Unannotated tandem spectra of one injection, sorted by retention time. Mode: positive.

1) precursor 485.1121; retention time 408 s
90.9749   269
162.0021   250
177.1611   226
178.9094   207
203.9164   231
226.0449   273
228.2328   443
258.2437   221
282.0582   198
283.0492   207
296.9707   217
313.1896   198
439.2717   231
485.1147   999

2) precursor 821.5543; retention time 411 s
184.0725   999
185.0726   75
264.2629   55
305.9789   52
357.3683   47
360.0017   49
424.9773   47
467.2412   55
495.3918   46
560.5009   93
638.6188   122
804.4713   59
808.3253   45
821.5537   989

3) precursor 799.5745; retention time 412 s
178.9013   48
184.0731   999
247.1683   50
264.2634   60
355.2677   871
356.2657   162
373.2622   80
560.5009   59
663.8580   59
683.2841   56
709.5182   80
727.5230   92
728.5386   79
795.5648   57

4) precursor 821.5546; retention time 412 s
184.0732   999
185.0764   35
195.1807   36
218.9195   38
265.2632   40
286.1281   35
442.2241   38
638.6002   85
642.5831   58
689.1541   35
693.5267   40
801.5231   47
817.6912   34
821.5525   257

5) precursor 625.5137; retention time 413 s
331.9535   33
351.9622   21
393.9697   52
413.9789   45
415.9790   26
455.9895   35
475.9970   58
477.9892   57
540.0043   162
541.0188   26
558.0198   64
559.0186   24
622.0294   999
623.0330   257

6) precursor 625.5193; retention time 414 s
393.9703   30
415.9759   20
455.9885   24
475.9917   30
477.9867   57
540.0056   127
558.0173   42
622.0293   999
623.0338   258

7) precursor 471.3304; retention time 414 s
83.0588   74
95.0330   68
129.0520   75
134.9176   78
152.0351   68
163.1488   77
179.0699   75
200.9537   146
306.2036   70
363.1808   87
404.3048   84
468.3091   78
469.3095   74
471.3285   999

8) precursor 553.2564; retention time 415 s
86.0987   74
251.1330   82
266.2786   82
273.2162   68
293.1358   69
302.2888   66
419.1901   98
420.1869   84
434.1756   64
461.1929   114
550.6304   463
551.4345   65
551.6221   73
553.2557   999

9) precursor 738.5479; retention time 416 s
129.0730   21
184.0749   106
185.0744   29
219.0711   20
332.8130   18
484.3333   18
558.4755   36
577.5095   23
673.5087   25
683.4208   21
692.5117   21
735.5222   58
736.5409   31
738.5493   999

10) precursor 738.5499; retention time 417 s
184.0767   48
185.0766   30
200.9507   42
264.9296   24
329.0128   23
378.2184   28
434.9837   25
484.3256   45
558.4754   31
673.5063   24
691.5040   44
735.5144   74
736.5295   45
738.5497   999

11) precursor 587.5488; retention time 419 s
140.0686   75
158.9611   75
186.9883   85
216.9215   232
235.1241   97
339.3033   97
419.2809   92
489.1598   75
497.0008   85
519.1609   116
520.2994   99
557.9713   88
583.9158   77
587.5474   999

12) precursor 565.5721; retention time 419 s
90.9749   106
93.0739   149
132.9847   108
142.0237   104
226.9501   266
264.2638   206
265.2685   129
281.2915   193
282.2790   341
283.2820   172
310.3132   999
327.3340   112
333.2805   104
340.3113   112

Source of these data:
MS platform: maXis
Study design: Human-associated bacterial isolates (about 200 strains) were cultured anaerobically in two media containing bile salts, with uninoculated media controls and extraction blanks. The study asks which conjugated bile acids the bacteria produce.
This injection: time: 72 h anaerobic incubation; run type: medium control; method: polar C18 reverse phase, positive ESI, maXis Q-ToF; extract: methanol
Project: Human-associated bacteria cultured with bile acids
